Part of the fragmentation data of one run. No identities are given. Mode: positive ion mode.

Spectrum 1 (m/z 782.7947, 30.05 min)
++ (5-25%): 290.3269 / 500.6605 / 528.5784 / 556.5775 / 712.6613 / 726.5404 / 727.3257 / 732.9501 / 746.5875 / 752.7907 / 755.9214 / 761.5092 / 766.7226 / 773.6628 | +++ (25-60%): 665.7995 / 754.8406 | ++++ (60-100%): 764.6926 / 765.6013

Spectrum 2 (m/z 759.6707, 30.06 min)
+++ (25-60%): 665.6219 / 683.6581 | ++++ (60-100%): 701.6364

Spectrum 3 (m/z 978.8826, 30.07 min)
++ (5-25%): 282.2654 / 693.6685 / 961.0017 / 961.9267 | ++++ (60-100%): 679.6541

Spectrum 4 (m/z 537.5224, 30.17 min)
++ (5-25%): 137.1475 / 155.1328 / 165.1505 / 169.1263 / 183.1599 / 249.2417 / 271.3036 / 504.1776 / 521.1157 / 528.0065 / 529.0381 | +++ (25-60%): 141.0585 / 211.2669 / 267.2135 / 311.3578 / 469.3398 / 520.3644 | ++++ (60-100%): 519.4720

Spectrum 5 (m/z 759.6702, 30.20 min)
+ (0-5%): 702.4794 / 741.6889 | +++ (25-60%): 665.6050 / 683.6447 | ++++ (60-100%): 701.6062

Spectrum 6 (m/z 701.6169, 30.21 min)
+ (0-5%): 684.5116 | ++ (5-25%): 665.0776 | ++++ (60-100%): 665.7110 / 683.6564

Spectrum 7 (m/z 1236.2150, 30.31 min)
+ (0-5%): 551.5997 / 571.6933 / 647.6004 | ++ (5-25%): 553.6614 / 555.6381 / 609.5429 / 627.6928 / 629.7858 / 645.7041 / 665.7249 / 1200.0830 | ++++ (60-100%): 663.6243 / 1218.2013

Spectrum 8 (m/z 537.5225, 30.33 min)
++ (5-25%): 123.1288 / 127.0476 / 141.1376 / 151.1720 / 249.2013 / 281.2453 / 501.4795 / 504.2295 / 521.1940 / 525.1937 / 529.2026 | +++ (25-60%): 211.1924 / 267.2652 / 311.2617 / 469.3712 / 520.2014 / 528.1113 | ++++ (60-100%): 519.3702

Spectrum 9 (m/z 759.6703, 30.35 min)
+ (0-5%): 702.3301 | +++ (25-60%): 665.6171 / 683.6092 | ++++ (60-100%): 701.6031

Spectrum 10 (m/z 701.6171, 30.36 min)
+ (0-5%): 684.4388 | ++++ (60-100%): 665.6818 / 683.6646

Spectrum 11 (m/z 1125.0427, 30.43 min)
+ (0-5%): 698.9772 / 742.7155 / 800.3439 / 1051.1956 / 1066.8756 / 1082.5114 / 1110.5624 | ++ (5-25%): 822.7729 / 842.8149 / 1056.7268 / 1079.2377 / 1089.0869 / 1090.3131 / 1093.8944 / 1097.0454 / 1107.9423 / 1109.4301 | ++++ (60-100%): 1106.9973

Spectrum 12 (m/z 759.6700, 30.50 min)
+++ (25-60%): 665.6205 / 683.6446 | ++++ (60-100%): 701.6479

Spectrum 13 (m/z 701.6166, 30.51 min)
+ (0-5%): 684.4607 | ++++ (60-100%): 665.6699 / 683.6381

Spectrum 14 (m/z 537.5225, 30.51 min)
++ (5-25%): 123.1189 / 127.0889 / 151.1502 / 179.2137 / 270.9937 / 281.1620 / 518.2443 / 527.9953 | +++ (25-60%): 141.0149 / 155.1323 / 211.1750 / 249.1890 / 469.3404 / 528.9709 | ++++ (60-100%): 267.1826 / 311.2887 / 519.3463 / 520.1922

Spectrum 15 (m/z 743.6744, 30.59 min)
+ (0-5%): 675.4913 / 724.8976 / 726.5565 | ++ (5-25%): 674.4172 / 725.7103 | ++++ (60-100%): 667.6574 / 685.6548

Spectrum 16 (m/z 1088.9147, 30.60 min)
++ (5-25%): 528.4803 / 1034.9434 / 1052.9362 | ++++ (60-100%): 546.4807 / 1070.9817

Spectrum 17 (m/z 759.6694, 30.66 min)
+++ (25-60%): 665.6523 / 683.6495 | ++++ (60-100%): 701.6391

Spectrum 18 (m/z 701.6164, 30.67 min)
++++ (60-100%): 665.6624 / 683.6492

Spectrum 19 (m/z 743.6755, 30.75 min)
+ (0-5%): 675.3472 / 724.6782 / 726.5942 | ++ (5-25%): 674.3729 / 725.7236 | ++++ (60-100%): 667.6600 / 685.6480

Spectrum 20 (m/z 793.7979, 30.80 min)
+ (0-5%): 407.3627 / 429.3983 / 527.4669 / 551.6756 / 557.5053 / 733.4405 / 734.4062 / 743.8004 / 757.7310 / 761.4087 / 765.1083 / 776.5172 / 784.5498 / 785.3826 | ++ (5-25%): 537.5241 / 565.5609 / 775.6592 | ++++ (60-100%): 793.7932

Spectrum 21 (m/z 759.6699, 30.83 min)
+++ (25-60%): 665.6252 / 683.6249 | ++++ (60-100%): 701.6185

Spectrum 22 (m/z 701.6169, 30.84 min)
+ (0-5%): 684.3865 | ++++ (60-100%): 665.6439 / 683.5916

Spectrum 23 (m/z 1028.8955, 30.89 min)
+ (0-5%): 500.5566 / 1011.8458 | ++ (5-25%): 542.4484 / 974.9088 | +++ (25-60%): 992.9360 | ++++ (60-100%): 1010.9100

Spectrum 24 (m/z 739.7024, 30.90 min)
+ (0-5%): 663.7311 / 682.5237 | ++++ (60-100%): 681.6671

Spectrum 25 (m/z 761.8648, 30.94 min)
+++ (25-60%): 667.7834 / 685.7827 | ++++ (60-100%): 703.8256

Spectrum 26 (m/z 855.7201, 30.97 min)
+ (0-5%): 97.1006 / 111.1164 / 151.0751 / 309.1111 / 439.3563 | ++ (5-25%): 165.0906 / 191.0698 / 311.1270 / 323.1270 / 337.1425 / 365.1738 / 561.4298 / 576.4163 / 577.4242 / 827.7261 | +++ (25-60%): 325.1425 | ++++ (60-100%): 589.4235 / 855.7214

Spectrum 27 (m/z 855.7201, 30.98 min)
+ (0-5%): 311.0869 / 323.0936 / 576.4580 / 837.2184 | ++ (5-25%): 325.1096 / 577.4614 / 827.7919 / 837.8512 / 838.7464 | ++++ (60-100%): 589.4568

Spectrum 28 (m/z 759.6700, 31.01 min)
+ (0-5%): 702.2394 | +++ (25-60%): 665.6156 / 683.6332 | ++++ (60-100%): 701.6315

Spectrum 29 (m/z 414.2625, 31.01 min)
+ (0-5%): 109.1308 / 217.0595 / 255.2455 / 297.3435 / 298.2084 / 301.2519 | ++ (5-25%): 216.0322 / 395.3343 | +++ (25-60%): 397.3259 | ++++ (60-100%): 396.2545 / 414.2597

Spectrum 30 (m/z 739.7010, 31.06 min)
+ (0-5%): 663.7391 | ++++ (60-100%): 681.7201

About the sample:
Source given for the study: soil microbial community
Mass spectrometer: LTQ Orbitrap Velos Pro
Time: 20 min after wet-up
Material: arid grassland soil
Method: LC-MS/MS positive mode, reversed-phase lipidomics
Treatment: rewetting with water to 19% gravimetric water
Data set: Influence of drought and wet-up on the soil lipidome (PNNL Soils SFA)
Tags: soil lipidomics, drought, wet-up
MassIVE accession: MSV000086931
